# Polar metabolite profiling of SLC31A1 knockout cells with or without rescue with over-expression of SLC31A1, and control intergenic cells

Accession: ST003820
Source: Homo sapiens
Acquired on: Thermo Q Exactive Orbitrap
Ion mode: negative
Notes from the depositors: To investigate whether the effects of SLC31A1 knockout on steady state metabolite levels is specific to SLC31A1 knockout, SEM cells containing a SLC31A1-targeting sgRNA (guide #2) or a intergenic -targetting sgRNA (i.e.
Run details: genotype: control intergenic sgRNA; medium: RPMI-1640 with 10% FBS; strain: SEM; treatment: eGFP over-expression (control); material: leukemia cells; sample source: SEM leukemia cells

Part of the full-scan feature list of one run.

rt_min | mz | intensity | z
10.47 | 495.892 | 9.4e5 | -
10.47 | 217.016 | 7.1e5 | -
10.47 | 218.030 | 6.8e5 | -
10.47 | 152.980 | 6.2e5 | -
10.47 | 157.014 | 6.0e5 | -
10.47 | 308.955 | 5.6e5 | -
10.47 | 496.887 | 4.5e5 | -
10.47 | 487.021 | 4.1e5 | 1
10.47 | 313.004 | 3.8e5 | -
10.47 | 362.042 | 3.8e5 | -
10.47 | 423.039 | 3.5e5 | -
10.47 | 293.997 | 3.0e5 | -
10.47 | 425.004 | 2.9e5 | -
10.47 | 382.551 | 2.9e5 | -
10.47 | 235.046 | 2.7e5 | -
10.47 | 343.028 | 2.6e5 | -
10.49 | 426.057 | 1.5e6 | -
10.49 | 229.944 | 5.6e5 | -
10.49 | 397.043 | 4.6e5 | -
10.49 | 290.945 | 3.6e6 | 1
10.49 | 383.047 | 2.8e6 | 1
10.49 | 419.068 | 8.8e5 | -
10.49 | 463.954 | 5.2e5 | -
10.49 | 245.030 | 5.0e5 | -
10.49 | 272.934 | 3.5e5 | -
10.49 | 226.950 | 3.1e5 | -
10.49 | 345.027 | 3.1e5 | -
10.51 | 293.051 | 5.5e5 | -
10.52 | 99.009 | 3.1e6 | 1
10.52 | 85.029 | 2.0e6 | -
10.52 | 130.998 | 5.0e5 | -
10.52 | 249.025 | 4.5e5 | -
10.52 | 240.051 | 2.8e5 | -
10.55 | 251.041 | 1.5e6 | 1
10.55 | 83.014 | 9.3e5 | -
10.55 | 189.021 | 8.5e5 | -
10.55 | 378.036 | 5.3e5 | -
10.55 | 100.040 | 5.1e5 | -
10.55 | 417.053 | 3.1e5 | -
10.55 | 381.005 | 2.9e5 | -
10.57 | 233.011 | 1.3e6 | -
10.57 | 127.004 | 1.1e6 | -
10.57 | 173.009 | 9.9e5 | -
10.57 | 399.042 | 6.4e5 | -
10.57 | 440.998 | 6.4e5 | 1
10.57 | 407.056 | 3.0e5 | -
10.57 | 123.009 | 2.9e5 | -
10.59 | 602.987 | 5.5e5 | -
10.59 | 421.024 | 4.4e5 | -
10.60 | 415.037 | 2.8e6 | 1
10.60 | 379.033 | 1.7e6 | 1
10.60 | 228.996 | 1.7e6 | 1
10.60 | 245.939 | 1.3e6 | 1
10.60 | 437.019 | 1.1e6 | 1
10.60 | 266.998 | 7.5e5 | -
10.60 | 118.998 | 6.9e5 | -
10.60 | 459.001 | 6.7e5 | -
10.60 | 242.945 | 6.7e5 | -
10.60 | 76.012 | 5.0e5 | -
10.60 | 388.966 | 4.9e5 | -
10.60 | 116.035 | 4.4e5 | -
10.60 | 112.012 | 3.7e5 | -
10.60 | 438.982 | 3.5e5 | 1
10.60 | 262.950 | 3.5e5 | -
10.60 | 246.938 | 3.4e5 | -
10.60 | 185.006 | 2.9e5 | -
10.60 | 220.046 | 2.8e5 | -
10.60 | 113.024 | 2.8e5 | -
10.62 | 304.945 | 4.7e5 | -
10.63 | 310.988 | 1.2e6 | 1
10.63 | 423.053 | 3.8e5 | -
10.63 | 456.993 | 3.4e5 | -
10.63 | 248.970 | 3.3e5 | -
10.63 | 142.998 | 2.8e5 | -
10.65 | 200.949 | 1.4e6 | -
10.65 | 140.012 | 1.2e6 | -
10.65 | 479.949 | 3.2e5 | -
10.65 | 96.985 | 3.1e5 | -
10.68 | 156.960 | 5.9e5 | -
10.68 | 272.883 | 5.0e5 | -
10.71 | 154.981 | 6.0e5 | -
10.71 | 302.052 | 4.9e5 | -
10.71 | 110.025 | 3.8e5 | -
10.71 | 200.974 | 2.7e5 | -
10.73 | 396.031 | 1.0e6 | 1
10.73 | 641.944 | 8.8e5 | 1
10.73 | 229.012 | 5.9e5 | -
10.73 | 369.031 | 4.6e5 | -
10.73 | 205.035 | 4.2e5 | -
10.73 | 502.951 | 3.8e5 | -
10.73 | 345.897 | 3.6e5 | -
10.73 | 433.943 | 3.5e5 | 1
10.73 | 116.983 | 2.7e5 | -
10.75 | 376.021 | 3.6e6 | -
10.75 | 394.031 | 2.0e6 | -
10.76 | 423.983 | 1.6e6 | 1
10.76 | 103.004 | 1.5e6 | -
10.76 | 259.022 | 1.2e6 | 1
10.76 | 154.014 | 5.9e5 | -
10.76 | 261.109 | 2.9e5 | -
10.79 | 142.944 | 2.5e6 | -
10.79 | 419.928 | 1.0e6 | 1
10.79 | 100.934 | 9.5e5 | -
10.79 | 333.027 | 7.7e5 | 1
10.79 | 480.982 | 6.0e5 | 1
10.79 | 572.976 | 4.3e5 | -
10.79 | 143.944 | 3.0e5 | -
10.79 | 125.002 | 2.8e5 | -
10.79 | 278.934 | 2.6e5 | -
10.79 | 224.978 | 2.6e5 | -
10.81 | 78.959 | 1.4e6 | -
10.81 | 198.986 | 8.7e5 | -
10.81 | 175.025 | 4.4e5 | -
10.81 | 176.936 | 3.5e5 | -
10.81 | 282.967 | 3.2e5 | -
10.81 | 154.996 | 3.1e5 | -
10.81 | 274.872 | 3.0e5 | -
10.81 | 194.946 | 3.0e5 | -
10.84 | 134.017 | 3.2e6 | -
10.84 | 333.059 | 1.7e6 | 1
10.84 | 203.000 | 1.0e6 | -
10.84 | 362.971 | 4.8e5 | -
10.84 | 296.963 | 4.2e5 | -
10.86 | 376.997 | 4.3e5 | -
10.87 | 106.023 | 3.2e6 | -
10.87 | 219.031 | 1.9e6 | -
10.87 | 355.015 | 1.4e6 | -
10.87 | 277.929 | 1.0e6 | -
10.87 | 107.023 | 8.0e5 | -
10.87 | 105.023 | 7.3e5 | -
10.87 | 316.937 | 6.5e5 | -
10.87 | 218.035 | 6.2e5 | -
10.87 | 274.935 | 5.2e5 | -
10.87 | 133.019 | 5.0e5 | -
10.87 | 159.030 | 4.0e5 | -
10.87 | 197.895 | 2.8e5 | -
10.89 | 248.030 | 2.7e5 | -
10.89 | 347.002 | 2.2e6 | 1
10.89 | 274.025 | 1.3e6 | 1
10.89 | 246.030 | 8.9e5 | -
10.89 | 105.022 | 7.3e5 | -
10.89 | 174.947 | 6.5e5 | -
10.89 | 90.752 | 5.3e5 | -
10.89 | 283.030 | 5.2e5 | -
10.89 | 221.060 | 3.7e5 | -
10.89 | 193.035 | 3.7e5 | -
10.89 | 304.036 | 3.2e5 | -
10.89 | 308.991 | 3.0e5 | -
10.89 | 316.954 | 2.6e5 | -
10.91 | 299.015 | 2.8e5 | -
10.92 | 247.026 | 3.4e6 | -
10.92 | 196.895 | 2.3e6 | -
10.92 | 396.971 | 2.3e6 | -
10.92 | 365.017 | 1.4e6 | 1
10.92 | 268.916 | 1.2e6 | -
10.92 | 290.020 | 1.1e6 | -
10.92 | 71.014 | 1.0e6 | -
10.92 | 305.032 | 9.8e5 | -
10.92 | 352.982 | 9.0e5 | -
10.92 | 201.038 | 8.5e5 | -
10.92 | 215.033 | 8.3e5 | -
10.92 | 88.988 | 7.1e5 | -
10.92 | 221.012 | 6.7e5 | -
10.92 | 304.995 | 5.4e5 | -
10.92 | 178.884 | 4.8e5 | -
10.92 | 141.019 | 4.6e5 | -
10.92 | 221.030 | 4.5e5 | -
10.92 | 474.949 | 4.2e5 | -
10.92 | 564.963 | 3.9e5 | -
10.92 | 744.083 | 3.6e5 | -
10.92 | 430.959 | 3.2e5 | -
10.92 | 363.185 | 3.1e5 | -
10.92 | 559.025 | 2.7e5 | -
10.94 | 358.955 | 7.3e5 | -
10.95 | 170.993 | 3.0e6 | -
10.95 | 348.026 | 2.5e6 | -
10.95 | 321.063 | 9.3e5 | -
10.95 | 205.052 | 8.0e5 | -
10.95 | 232.939 | 7.2e5 | -
10.95 | 293.068 | 6.1e5 | -
10.95 | 125.024 | 5.9e5 | -
10.95 | 131.015 | 5.2e5 | -
10.95 | 105.016 | 5.0e5 | -
10.95 | 443.030 | 4.3e5 | -
10.95 | 278.981 | 4.2e5 | -
10.95 | 421.042 | 4.0e5 | -
10.95 | 177.040 | 3.6e5 | -
10.95 | 320.067 | 3.0e5 | -
10.95 | 236.041 | 2.7e5 | -
10.97 | 280.978 | 1.6e6 | -
10.97 | 395.063 | 1.5e6 | 1
10.97 | 422.039 | 1.1e6 | -
10.97 | 360.944 | 1.0e6 | 1
10.97 | 392.028 | 8.0e5 | -
10.97 | 236.988 | 7.0e5 | -
10.97 | 375.937 | 6.0e5 | 1
10.97 | 279.981 | 5.0e5 | -
10.97 | 394.067 | 4.6e5 | -
10.97 | 292.020 | 4.4e5 | -
10.97 | 359.948 | 3.5e5 | -
10.97 | 170.939 | 3.4e5 | -
10.97 | 208.993 | 3.4e5 | -
10.97 | 353.507 | 3.3e5 | -
10.97 | 378.048 | 2.8e5 | -
11.00 | 445.053 | 1.4e6 | 1
11.00 | 708.021 | 1.1e6 | 1
11.00 | 192.051 | 8.4e5 | -
11.00 | 705.969 | 7.1e5 | -
11.00 | 144.923 | 6.9e5 | -
11.00 | 145.014 | 5.9e5 | -
11.00 | 204.944 | 4.4e5 | -
11.00 | 428.028 | 3.1e5 | -
11.00 | 647.916 | 3.1e5 | -
11.00 | 278.927 | 3.0e5 | -
11.00 | 367.032 | 3.0e5 | -
11.00 | 171.997 | 2.7e5 | -
11.00 | 550.941 | 2.6e5 | -
11.03 | 289.033 | 8.2e5 | -
11.03 | 513.974 | 3.0e5 | -
11.03 | 272.041 | 2.7e5 | -
11.03 | 278.952 | 2.6e5 | -
11.03 | 195.906 | 2.6e5 | -
11.05 | 625.933 | 7.4e5 | -
11.05 | 530.960 | 4.5e5 | 1
11.05 | 516.973 | 3.5e6 | 2
11.05 | 392.904 | 1.2e6 | -
11.05 | 335.043 | 1.1e6 | 1
11.05 | 528.459 | 7.9e5 | -
11.05 | 563.935 | 7.2e5 | -
11.05 | 259.926 | 3.7e5 | -
11.05 | 282.462 | 3.7e5 | -
11.05 | 781.456 | 3.4e5 | 2
11.05 | 163.113 | 3.2e5 | -
11.05 | 264.976 | 3.1e5 | -
11.05 | 158.925 | 2.9e5 | -
11.05 | 558.910 | 2.6e5 | -
11.07 | 353.053 | 8.9e5 | 1
11.07 | 565.931 | 3.6e5 | 1
11.08 | 237.025 | 3.6e6 | 1
11.08 | 134.047 | 2.0e6 | -
11.08 | 119.035 | 1.9e6 | -
11.08 | 449.938 | 9.4e5 | 1
11.08 | 517.973 | 8.9e5 | -
11.08 | 281.463 | 7.9e5 | 2
11.08 | 549.939 | 7.8e5 | -
11.08 | 246.918 | 7.4e5 | -
11.08 | 198.004 | 6.6e5 | -
11.08 | 149.009 | 4.5e5 | -
11.08 | 390.955 | 3.0e5 | -
11.08 | 183.013 | 2.8e5 | -
11.08 | 143.915 | 2.7e5 | -
11.10 | 426.982 | 9.2e5 | 1
11.10 | 453.033 | 7.8e5 | 1
11.10 | 506.019 | 5.8e5 | -
11.11 | 264.473 | 1.9e6 | -
11.11 | 334.046 | 4.2e5 | -
11.11 | 364.021 | 3.0e5 | -
11.11 | 232.924 | 2.8e5 | -
11.11 | 535.038 | 2.6e5 | -
11.13 | 561.908 | 4.0e5 | -
11.13 | 161.009 | 3.5e6 | -
11.13 | 142.998 | 6.0e5 | -
11.13 | 289.937 | 5.9e5 | -
11.13 | 346.010 | 4.7e5 | -
11.13 | 249.042 | 4.7e5 | -
11.13 | 277.037 | 3.8e5 | -
11.13 | 179.020 | 3.6e5 | -
11.13 | 437.037 | 2.7e5 | -
11.15 | 479.949 | 9.9e5 | 1
11.16 | 191.019 | 3.5e6 | 1
11.16 | 379.032 | 3.5e6 | 1
11.16 | 456.993 | 1.8e6 | -
11.16 | 376.020 | 1.8e6 | -
11.16 | 735.980 | 1.6e6 | 1
11.16 | 378.036 | 1.1e6 | -
11.16 | 282.020 | 7.8e5 | -
11.16 | 173.009 | 4.1e5 | -
11.16 | 452.036 | 3.9e5 | -
11.16 | 135.071 | 2.8e5 | -
11.16 | 408.031 | 2.7e5 | -
11.18 | 402.995 | 2.3e6 | 1
11.18 | 367.486 | 3.1e5 | -
11.19 | 392.991 | 3.6e5 | -
11.19 | 135.986 | 2.6e5 | -
11.21 | 422.999 | 1.7e6 | -
11.21 | 406.031 | 3.7e5 | -
11.21 | 422.003 | 3.1e5 | -
11.21 | 88.988 | 9.8e5 | -
11.21 | 103.004 | 7.8e5 | -
11.21 | 422.792 | 4.0e5 | -
11.21 | 164.056 | 3.1e5 | -
11.23 | 279.052 | 9.0e5 | -
11.23 | 295.067 | 3.0e5 | -
11.24 | 172.954 | 1.4e6 | -
11.24 | 135.035 | 1.4e6 | -
11.24 | 135.024 | 1.4e6 | -
11.24 | 228.996 | 1.3e6 | -
11.24 | 135.025 | 1.2e6 | -
11.24 | 307.047 | 9.9e5 | 1
11.24 | 105.757 | 5.7e5 | -
11.24 | 309.992 | 4.2e5 | -
11.24 | 457.995 | 3.4e5 | -
11.24 | 233.011 | 3.3e5 | -
11.24 | 226.018 | 3.1e5 | -
11.24 | 422.786 | 3.0e5 | -
11.24 | 278.056 | 2.8e5 | -
11.24 | 200.985 | 2.6e5 | -
11.26 | 415.036 | 7.4e5 | 1
11.26 | 587.030 | 2.8e5 | -
11.27 | 422.993 | 2.3e6 | 1
11.27 | 422.984 | 9.2e5 | -
11.27 | 289.115 | 4.7e5 | -
11.27 | 423.257 | 4.1e5 | -
11.27 | 306.051 | 3.6e5 | -
11.27 | 178.036 | 3.3e5 | -
11.27 | 154.996 | 3.0e5 | -
11.29 | 394.043 | 3.8e5 | -
11.29 | 437.018 | 1.7e6 | 1
11.29 | 423.046 | 1.5e6 | -
11.29 | 157.012 | 8.0e5 | -
11.29 | 459.001 | 6.8e5 | 1
11.29 | 127.003 | 4.7e5 | -
11.29 | 197.976 | 3.7e5 | -
11.29 | 392.027 | 3.5e5 | -
11.29 | 393.046 | 3.3e5 | -
11.31 | 350.041 | 8.6e5 | -
11.32 | 503.055 | 5.3e5 | -
11.32 | 266.052 | 4.9e5 | -
11.32 | 742.069 | 3.8e5 | -
11.32 | 381.048 | 3.7e5 | -
11.32 | 289.029 | 3.7e5 | -
11.32 | 232.924 | 3.4e5 | -
11.35 | 310.988 | 1.6e6 | 1
11.35 | 239.003 | 8.4e5 | -
11.35 | 319.043 | 7.8e5 | -
11.35 | 154.947 | 6.0e5 | -
11.35 | 320.031 | 5.0e5 | -
11.35 | 362.051 | 3.3e5 | -
11.35 | 364.033 | 3.0e5 | -
11.35 | 86.025 | 2.9e5 | -
11.35 | 322.030 | 2.6e5 | -
11.37 | 277.930 | 7.5e5 | -
11.37 | 135.025 | 7.5e5 | -
11.37 | 282.009 | 3.8e5 | -
11.37 | 291.016 | 3.4e5 | -
11.37 | 480.982 | 3.2e5 | -
11.37 | 232.939 | 3.1e5 | -
11.37 | 148.994 | 2.8e5 | -
11.37 | 153.990 | 2.7e5 | -
11.40 | 321.027 | 1.9e6 | -
11.40 | 96.977 | 9.0e5 | -
11.40 | 135.036 | 6.2e5 | -
11.40 | 154.996 | 4.1e5 | -
11.40 | 204.944 | 4.0e5 | -
11.40 | 274.935 | 3.8e5 | -
11.40 | 385.026 | 3.4e5 | -
11.40 | 259.022 | 2.8e5 | -
11.40 | 144.030 | 2.6e5 | -
11.40 | 572.976 | 2.6e5 | -
11.43 | 244.939 | 1.6e6 | -
11.43 | 175.036 | 1.2e6 | -
11.43 | 136.040 | 5.6e5 | -
11.43 | 308.945 | 3.0e5 | -
11.43 | 123.902 | 3.0e5 | -
11.45 | 75.009 | 2.9e6 | -
11.45 | 116.928 | 2.8e6 | -
11.45 | 285.073 | 1.5e6 | -
11.45 | 132.030 | 1.4e6 | -
11.45 | 170.939 | 5.1e5 | -
11.45 | 295.885 | 4.5e5 | -
11.45 | 308.937 | 3.7e5 | -
11.45 | 352.041 | 3.4e5 | -
11.45 | 403.009 | 2.9e5 | -
11.48 | 335.042 | 1.0e6 | 1
11.48 | 353.053 | 5.1e5 | -
11.48 | 197.977 | 4.6e5 | -
11.48 | 363.057 | 4.1e5 | -
11.48 | 201.051 | 2.6e5 | -
11.48 | 387.970 | 2.6e5 | -
11.50 | 602.987 | 5.7e5 | -
11.51 | 118.998 | 2.3e6 | -
11.51 | 241.012 | 1.8e6 | 1
11.51 | 96.977 | 9.2e5 | -
11.51 | 402.011 | 7.2e5 | -
11.51 | 184.985 | 5.1e5 | -
11.51 | 153.990 | 3.8e5 | -
11.51 | 341.072 | 2.9e5 | -
11.53 | 388.966 | 9.9e5 | -
11.53 | 229.958 | 3.3e5 | -
11.56 | 191.020 | 1.8e6 | 1
11.56 | 217.959 | 4.6e5 | -
11.59 | 361.874 | 2.6e6 | 1
11.59 | 304.945 | 6.1e5 | -
11.59 | 267.035 | 4.9e5 | -
11.59 | 117.929 | 4.2e5 | -
11.59 | 458.927 | 3.0e5 | -
11.61 | 246.990 | 2.8e6 | 1
11.61 | 263.021 | 1.7e6 | 1
11.61 | 790.938 | 1.2e6 | -
11.61 | 304.996 | 7.6e5 | 1
